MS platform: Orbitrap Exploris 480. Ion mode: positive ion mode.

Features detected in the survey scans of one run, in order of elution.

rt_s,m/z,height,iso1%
5,333.301,3.1e4,-
5,307.111,1.9e4,-
6,300.244,2.2e4,-
7,302.259,2.9e4,-
7,302.171,2.2e4,-
7,349.331,2.6e4,-
7,335.245,2.5e4,-
8,331.170,2.8e4,-
8,314.040,1.8e4,-
9,346.200,2.7e4,-
9,341.207,2.6e4,-
10,348.207,3.1e4,-
13,364.222,4.1e4,-
13,372.102,3.9e4,-
13,364.952,3.3e4,-
13,368.248,2.1e4,-
13,378.218,2.1e4,-
13,366.297,2.1e4,-
13,383.349,1.9e4,-
13,390.254,1.4e4,-
14,390.276,4.4e4,-
14,360.393,3.7e4,-
14,387.275,3.3e4,-
14,390.401,3.2e4,-
14,388.342,2.7e4,-
14,362.243,2.4e4,-
14,362.205,2.2e4,-
14,386.220,1.8e4,-
14,352.027,1.1e4,-
14,358.142,1.1e4,-
15,372.330,5.0e4,-
15,369.427,5.0e4,-
15,380.338,4.4e4,-
15,373.295,4.3e4,-
15,395.313,3.4e4,-
15,377.195,3.0e4,-
15,360.387,2.8e4,-
15,357.067,2.3e4,-
15,357.239,2.3e4,-
15,357.262,1.7e4,-
